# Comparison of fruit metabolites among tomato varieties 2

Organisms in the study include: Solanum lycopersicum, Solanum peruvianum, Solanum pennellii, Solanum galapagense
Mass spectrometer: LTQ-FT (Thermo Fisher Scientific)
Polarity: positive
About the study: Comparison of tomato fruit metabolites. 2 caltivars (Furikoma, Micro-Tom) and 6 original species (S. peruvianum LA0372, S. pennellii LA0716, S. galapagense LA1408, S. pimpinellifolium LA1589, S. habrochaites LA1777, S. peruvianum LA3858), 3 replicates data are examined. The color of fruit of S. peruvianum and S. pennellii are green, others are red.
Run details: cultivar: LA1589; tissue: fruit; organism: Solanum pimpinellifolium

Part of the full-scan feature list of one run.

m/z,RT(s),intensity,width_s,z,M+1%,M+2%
719.535,2820,6.1e3,13,-,-,-
236.184,2824,8.5e4,10,-,-,-
617.516,2824,2.3e4,56,-,-,-
858.560,2824,2.0e4,11,-,-,-
779.571,2825,1.9e4,53,-,-,-
381.036,2828,2.5e4,24,-,-,-
236.178,2828,5.2e3,19,-,-,-
718.532,2830,2.6e4,87,-,-,-
959.653,2830,1.1e4,33,-,-,-
780.574,2830,1.1e4,21,-,-,-
311.995,2830,9.5e3,39,-,-,-
824.568,2830,8.0e3,24,-,-,-
309.998,2832,1.9e4,11,-,-,-
1124.645,2833,1.1e4,74,-,-,-
482.326,2835,2.5e4,26,-,-,-
958.650,2835,1.9e4,32,-,-,-
376.050,2835,9.4e3,46,-,-,-
717.544,2836,7.5e3,36,-,-,-
810.530,2838,1.1e4,42,-,-,-
1101.659,2838,9.1e3,34,-,-,-
309.998,2840,1.8e4,6,-,-,-
541.282,2843,2.3e4,47,-,-,-
249.206,2843,1.9e4,49,-,-,-
1118.685,2843,7.5e3,19,-,-,-
381.036,2844,2.3e4,11,-,-,-
716.538,2844,1.9e4,129,-,-,-
698.561,2844,1.8e4,11,-,-,-
697.482,2844,8.5e3,13,-,-,-
378.020,2844,7.0e3,11,-,-,-
740.540,2846,2.0e4,81,-,-,-
540.939,2846,1.2e4,56,-,-,-
740.552,2846,1.0e4,63,-,-,-
470.358,2846,9.4e3,32,-,-,-
379.044,2846,7.9e3,18,-,-,-
716.508,2848,4.0e4,157,-,-,-
858.559,2848,1.6e4,6,-,-,-
540.932,2848,7.7e3,19,-,-,-
740.507,2849,4.1e4,70,-,-,-
810.438,2849,9.4e3,45,-,-,-
717.512,2853,1.5e4,91,-,-,-
862.550,2854,4.1e4,67,-,-,-
862.524,2854,8.8e3,26,-,-,-
617.421,2854,8.7e3,10,-,-,-
698.559,2856,2.2e4,37,-,-,-
599.411,2856,1.4e4,13,-,-,-
540.939,2856,1.0e4,37,-,-,-
236.186,2856,9.8e3,24,-,-,-
235.175,2856,7.2e3,52,-,-,-
810.382,2859,1.2e4,28,-,-,-
609.240,2859,7.9e3,16,-,-,-
863.553,2862,1.9e4,55,-,-,-
381.036,2864,2.3e4,19,-,-,-
741.512,2864,1.9e4,49,-,-,-
382.030,2864,1.5e4,11,-,-,-
726.361,2864,1.3e4,34,-,-,-
741.548,2864,1.0e4,27,-,-,-
309.998,2866,2.5e4,79,-,-,-
741.500,2866,1.2e4,15,-,-,-
479.403,2866,1.0e4,11,-,-,-
379.044,2866,7.1e3,31,-,-,-
380.041,2866,7.0e3,42,-,-,-
479.411,2867,5.6e4,11,1,32,-
541.282,2867,3.1e4,11,-,-,-
496.437,2867,2.9e4,11,-,-,-
1271.737,2867,9.4e3,19,-,-,-
377.015,2867,3.7e3,11,-,-,-
501.394,2869,2.9e4,15,-,-,-
615.407,2869,9.7e3,21,-,-,-
308.001,2870,2.5e4,46,-,-,-
717.513,2870,1.4e4,16,-,-,-
540.605,2870,1.1e4,13,-,-,-
469.347,2870,5.5e3,24,-,-,-
860.579,2879,4.7e4,10,1,42,-
707.439,2879,1.7e4,11,-,-,-
881.507,2879,1.1e4,7,-,-,-
237.188,2879,7.1e3,15,-,-,-
741.551,2879,6.4e3,13,-,-,-
846.552,2882,1.1e4,38,-,-,-
235.176,2882,4.2e3,13,-,-,-
382.030,2883,2.0e4,55,-,-,-
394.323,2883,9.5e3,8,-,-,-
1495.797,2885,9.8e3,30,-,-,-
377.046,2885,7.2e3,16,-,-,-
740.508,2887,3.6e4,41,-,-,-
468.421,2887,1.7e4,15,-,-,-
785.593,2887,1.1e4,29,-,-,-
381.036,2892,2.6e4,18,-,-,-
786.498,2892,1.9e4,18,-,-,-
470.358,2893,9.5e3,15,-,-,-
553.599,2895,8.3e3,15,-,-,-
540.604,2896,1.2e4,76,-,-,-
760.580,2896,1.0e4,13,-,-,-
746.565,2900,1.1e4,34,-,-,-
610.262,2900,1.0e4,22,-,-,-
308.001,2901,2.6e4,12,-,-,-
235.175,2901,1.0e4,15,-,-,-
1123.604,2901,6.6e3,13,-,-,-
844.581,2903,1.9e4,8,-,-,-
716.549,2903,8.3e3,27,-,-,-
378.014,2903,5.1e3,10,-,-,-
266.233,2905,1.6e4,10,-,-,-
540.956,2908,4.6e3,20,-,-,-
378.047,2910,9.5e3,22,-,-,-
1142.666,2910,7.4e3,15,-,-,-
702.539,2913,1.1e4,15,-,-,-
377.038,2913,1.1e4,8,-,-,-
553.263,2915,9.0e3,19,-,-,-
609.240,2915,6.2e3,8,-,-,-
380.043,2915,6.1e3,20,-,-,-
607.254,2915,5.9e3,14,-,-,-
236.184,2917,7.9e4,14,-,-,-
688.494,2917,2.3e4,66,-,-,-
862.549,2917,1.8e4,27,-,-,-
772.588,2918,1.1e4,30,-,-,-
1254.541,2918,9.1e3,19,-,-,-
308.001,2920,2.4e4,20,-,-,-
770.498,2920,9.0e3,24,-,-,-
740.508,2922,1.8e4,26,-,-,-
716.538,2922,1.1e4,10,-,-,-
1271.731,2922,8.7e3,17,-,-,-
570.459,2923,1.3e4,12,-,-,-
1103.708,2923,1.3e4,71,-,-,-
818.916,2923,9.8e3,14,-,-,-
1140.614,2923,7.3e3,43,-,-,-
309.998,2927,2.1e4,10,-,-,-
470.358,2927,1.3e4,31,-,-,-
811.402,2927,8.2e3,47,-,-,-
469.348,2927,7.6e3,45,-,-,-
810.940,2927,6.7e3,19,-,-,-
381.036,2934,2.4e4,32,-,-,-
1123.643,2934,2.4e4,32,-,-,-
1139.616,2934,1.8e4,7,-,-,-
614.486,2934,1.5e4,24,-,-,-
828.586,2934,1.5e4,21,-,-,-
1126.691,2934,1.0e4,19,-,-,-
609.308,2934,9.6e3,15,-,-,-
810.382,2934,8.9e3,24,-,-,-
308.001,2935,2.7e4,17,-,-,-
526.431,2935,1.1e4,10,-,-,-
236.177,2935,6.8e3,27,-,-,-
818.415,2937,1.1e4,27,-,-,-
738.524,2939,1.3e4,38,-,-,-
235.176,2939,8.5e3,15,-,-,-
376.050,2939,7.6e3,44,-,-,-
540.939,2940,1.0e4,165,-,-,-
716.540,2940,7.0e3,12,-,-,-
381.036,2942,2.0e4,7,-,-,-
697.484,2946,1.0e4,10,-,-,-
810.436,2946,7.6e3,17,-,-,-
739.480,2946,4.8e3,12,-,-,-
381.036,2947,2.8e4,7,-,-,-
811.401,2947,9.4e3,14,-,-,-
818.917,2947,8.5e3,15,-,-,-
378.020,2947,5.5e3,12,-,-,-
897.630,2949,8.1e3,7,-,-,-
689.497,2951,1.3e4,38,-,-,-
738.535,2952,4.5e3,10,-,-,-
794.553,2954,1.0e4,39,-,-,-
553.264,2954,1.0e4,19,-,-,-
309.998,2956,2.2e4,29,-,-,-
266.233,2956,2.0e4,91,-,-,-
469.347,2956,1.0e4,52,-,-,-
1006.634,2956,1.0e4,7,-,-,-
236.178,2956,5.3e3,12,-,-,-
382.029,2958,1.4e4,19,-,-,-
739.529,2959,4.8e3,19,-,-,-
738.492,2961,2.6e4,50,1,45,-
842.566,2963,4.6e4,14,1,51,-
810.883,2963,7.1e3,8,-,-,-
807.528,2964,3.0e4,14,1,58,-
793.548,2964,2.7e4,34,-,-,-
707.438,2964,1.7e4,14,-,-,-
863.497,2964,1.7e4,8,-,-,-
847.522,2964,1.4e4,12,-,-,-
237.188,2966,9.0e3,17,-,-,-
842.542,2966,8.8e3,12,-,-,-
609.241,2966,7.9e3,19,-,-,-
810.576,2968,1.5e4,34,-,-,-
658.511,2968,1.4e4,31,-,-,-
380.042,2968,7.8e3,54,-,-,-
1124.722,2970,8.0e3,14,-,-,-
609.309,2970,7.8e3,29,-,-,-
377.047,2970,5.9e3,29,-,-,-
377.034,2970,5.6e3,26,-,-,-
381.036,2971,2.4e4,27,-,-,-
239.212,2971,5.9e3,16,-,-,-
235.185,2971,5.4e3,14,-,-,-
379.039,2973,8.2e4,81,-,-,-
810.886,2975,9.5e3,15,-,-,-
1142.663,2975,7.9e3,21,-,-,-
1140.616,2975,7.4e3,22,-,-,-
309.998,2976,2.8e4,22,-,-,-
308.001,2976,2.6e4,48,-,-,-
482.406,2976,1.3e4,28,-,-,-
540.604,2976,1.2e4,19,-,-,-
1103.705,2976,1.1e4,28,-,-,-
697.484,2976,9.2e3,10,-,-,-
609.292,2978,3.2e4,62,-,-,-
470.358,2978,1.1e4,28,-,-,-
614.486,2980,1.6e4,27,-,-,-
732.555,2982,1.2e4,12,-,-,-
726.361,2983,8.5e3,16,-,-,-
810.436,2983,5.3e3,10,-,-,-
738.492,2985,2.2e4,23,-,-,-
336.327,2985,1.3e4,11,-,-,-
1132.745,2985,7.9e3,11,-,-,-
235.185,2987,6.9e3,11,-,-,-
381.036,2990,2.4e4,26,-,-,-
570.459,2990,1.9e4,19,-,-,-
811.402,2992,1.0e4,35,-,-,-
1101.660,2992,9.7e3,30,-,-,-
541.283,2994,2.4e4,62,-,-,-
739.495,2996,1.2e4,30,-,-,-
311.995,2997,7.5e3,21,-,-,-
235.176,2997,7.3e3,32,-,-,-
1254.541,2999,9.8e3,42,-,-,-
391.285,3001,2.7e4,12,-,-,-
309.998,3001,2.6e4,25,-,-,-
308.001,3001,2.2e4,7,-,-,-
382.030,3001,2.0e4,129,-,-,-
1123.718,3001,8.7e3,9,-,-,-
540.604,3003,1.1e4,34,-,-,-
611.275,3003,8.2e3,16,-,-,-
738.537,3003,4.4e3,19,-,-,-
818.915,3004,9.5e3,30,-,-,-
308.001,3006,2.6e4,16,-,-,-
526.432,3008,2.1e4,42,-,-,-
541.282,3012,2.8e4,116,-,-,-
1123.599,3012,9.0e3,25,-,-,-
391.285,3013,4.5e4,24,1,22,-
381.036,3013,2.8e4,18,-,-,-
266.233,3013,1.5e4,24,-,-,-
468.421,3015,2.0e4,20,-,-,-
999.564,3015,1.7e4,20,-,-,-
482.407,3015,1.1e4,32,-,-,-
377.033,3015,5.9e3,20,-,-,-
235.185,3015,5.6e3,16,-,-,-
1103.701,3017,1.1e4,20,-,-,-
810.937,3017,8.0e3,25,-,-,-
376.023,3017,7.5e3,25,-,-,-
540.621,3019,6.6e3,11,-,-,-
609.291,3021,3.3e4,151,-,-,-
309.998,3021,2.2e4,26,-,-,-
269.809,3021,7.7e3,20,-,-,-
541.273,3021,5.2e3,9,-,-,-
748.516,3023,2.2e4,49,-,-,-
379.043,3023,7.4e3,35,-,-,-
540.604,3024,1.1e4,24,-,-,-
1124.722,3026,5.2e3,17,-,-,-
308.001,3030,2.5e4,26,-,-,-
381.036,3030,2.3e4,7,-,-,-
359.749,3030,1.3e4,24,-,-,-
470.358,3030,1.3e4,18,-,-,-
479.429,3030,1.2e4,16,-,-,-
553.263,3030,1.1e4,45,-,-,-
541.614,3030,7.0e3,29,-,-,-
1102.664,3030,7.0e3,17,-,-,-
810.383,3032,9.0e3,13,-,-,-
235.185,3032,5.8e3,15,-,-,-
443.388,3034,1.8e4,9,-,-,-
427.394,3034,1.3e4,16,-,-,-
764.510,3034,1.1e4,27,-,-,-
749.518,3034,1.1e4,18,-,-,-
492.442,3034,9.2e3,15,-,-,-
461.400,3036,3.9e4,20,-,-,-
478.427,3036,3.6e4,18,-,-,-
269.812,3036,8.3e3,9,-,-,-
394.306,3036,6.3e3,15,-,-,-
758.553,3036,5.9e3,46,-,-,-
483.382,3037,7.9e3,18,-,-,-
611.277,3037,6.2e3,23,-,-,-
381.036,3041,2.6e4,13,-,-,-
773.592,3041,1.3e4,83,-,-,-
697.483,3043,8.8e3,35,-,-,-
768.487,3044,7.8e3,13,-,-,-
380.041,3044,7.0e3,25,-,-,-
376.023,3044,6.5e3,18,-,-,-
309.998,3046,2.6e4,27,-,-,-
377.042,3048,8.6e4,16,-,-,-
768.555,3048,1.3e4,16,-,-,-
609.241,3048,9.0e3,63,-,-,-
844.690,3048,7.9e3,20,-,-,-
1101.662,3048,7.1e3,18,-,-,-
249.206,3050,1.6e4,211,-,-,-
308.001,3052,2.4e4,9,-,-,-
308.001,3059,2.3e4,7,-,-,-
266.233,3059,1.6e4,50,-,-,-
1253.536,3059,1.5e4,59,-,-,-
1140.619,3059,8.4e3,14,-,-,-
610.304,3059,6.7e3,20,-,-,-
235.185,3059,5.4e3,29,-,-,-
818.415,3061,1.2e4,63,-,-,-
469.347,3061,8.5e3,49,-,-,-
470.358,3063,1.2e4,52,-,-,-
1102.667,3063,7.6e3,16,-,-,-
377.033,3063,5.1e3,16,-,-,-
380.042,3064,7.3e3,32,-,-,-
810.938,3064,5.1e3,16,-,-,-
540.604,3066,1.3e4,32,-,-,-
822.553,3066,9.9e3,13,-,-,-
378.020,3066,7.6e3,60,-,-,-
611.275,3066,5.5e3,14,-,-,-
377.042,3068,8.4e4,22,-,-,-
394.306,3068,7.2e3,14,-,-,-
609.240,3068,4.9e3,18,-,-,-
381.036,3070,2.7e4,14,-,-,-
714.492,3070,2.3e4,59,1,32,-
824.558,3070,1.3e4,11,-,-,-
818.917,3070,1.2e4,21,-,-,-
732.556,3070,7.3e3,21,-,-,-
376.049,3070,5.7e3,20,-,-,-
379.039,3071,8.4e4,54,-,-,-
381.036,3075,2.2e4,7,-,-,-
540.938,3075,9.4e3,30,-,-,-
377.047,3075,4.9e3,16,-,-,-
715.496,3077,9.5e3,22,-,-,-
784.569,3077,6.2e3,16,-,-,-
377.042,3079,8.2e4,45,-,-,-
379.043,3079,4.9e3,14,-,-,-
308.001,3080,3.2e4,32,-,-,-
810.436,3080,7.6e3,29,-,-,-
716.549,3080,7.2e3,12,-,-,-
717.573,3082,9.7e3,23,-,-,-
1102.664,3082,4.6e3,31,-,-,-
469.370,3082,3.3e3,12,-,-,-
784.587,3084,4.0e4,195,1,47,-
309.998,3084,2.5e4,27,-,-,-
266.233,3086,1.2e4,34,-,-,-
540.604,3086,1.1e4,43,-,-,-
1140.617,3086,9.1e3,35,-,-,-
772.588,3091,2.6e4,87,-,-,-
716.569,3091,2.4e4,41,-,-,-
844.537,3091,1.9e4,54,-,-,-
1103.707,3091,1.2e4,77,-,-,-
714.523,3091,8.1e3,47,-,-,-
309.998,3093,2.3e4,24,-,-,-
811.400,3093,8.4e3,41,-,-,-
143.060,3096,8.4e3,13,-,-,-
810.380,3096,8.1e3,27,-,-,-
235.175,3100,4.9e3,33,-,-,-
716.516,3102,9.1e3,9,-,-,-
1139.562,3106,7.1e3,22,-,-,-
1133.748,3107,8.1e3,25,-,-,-
376.023,3107,5.8e3,15,-,-,-
1120.735,3109,1.0e4,21,-,-,-
810.883,3109,6.1e3,18,-,-,-
470.358,3111,6.9e3,20,-,-,-
958.580,3113,1.5e4,33,-,-,-
490.283,3115,7.0e3,21,-,-,-
939.609,3117,7.2e4,36,1,53,-
308.001,3117,2.6e4,24,-,-,-
956.606,3117,1.1e4,32,-,-,-
778.559,3119,5.2e4,40,1,28,-
489.280,3119,4.0e4,38,2,50,-
615.510,3119,1.2e4,23,-,-,-
249.206,3119,1.0e4,27,-,-,-
311.995,3119,1.0e4,40,-,-,-
977.567,3119,9.9e3,23,-,-,-
616.504,3121,7.2e4,36,1,20,-
309.998,3121,2.9e4,61,-,-,-
615.488,3121,2.8e4,36,1,40,-
381.036,3121,2.7e4,90,-,-,-
959.081,3121,2.1e4,23,2,65,-
656.527,3121,1.3e4,38,-,-,-
1280.722,3121,1.0e4,16,-,-,-
962.594,3121,7.8e3,14,-,-,-
941.615,3123,1.1e4,32,-,-,-
1132.742,3123,1.1e4,43,-,-,-
382.030,3125,1.7e4,49,-,-,-
777.535,3125,1.4e4,25,-,-,-
1280.220,3125,1.4e4,29,-,-,-
785.592,3125,1.3e4,42,-,-,-
1118.688,3125,1.0e4,29,-,-,-
759.542,3125,6.9e3,21,-,-,-
308.001,3127,2.9e4,25,-,-,-
961.590,3127,1.4e4,40,-,-,-
714.493,3131,6.5e3,50,-,-,-
470.358,3134,9.7e3,25,-,-,-
540.939,3134,8.3e3,26,-,-,-
723.472,3138,7.9e3,11,-,-,-
773.592,3140,8.7e3,22,-,-,-
553.598,3142,1.2e4,15,-,-,-
235.175,3142,6.3e3,16,-,-,-
1101.661,3142,4.6e3,24,1,97,-
468.421,3144,1.4e4,15,-,-,-
609.241,3144,8.4e3,43,-,-,-
143.061,3144,7.5e3,20,-,-,-
610.301,3144,6.4e3,24,-,-,-
794.495,3145,1.8e4,15,-,-,-
376.049,3145,6.8e3,15,-,-,-
810.437,3151,8.4e3,31,-,-,-
811.402,3151,8.4e3,22,-,-,-
600.421,3153,1.7e4,17,1,34,-
382.030,3153,1.5e4,31,-,-,-
540.448,3153,8.1e3,36,-,-,-
380.042,3153,7.8e3,47,-,-,-
541.275,3153,5.3e3,14,-,-,-
842.566,3155,9.8e3,11,-,-,-
608.269,3155,9.6e3,18,-,-,-
810.884,3155,7.9e3,26,-,-,-
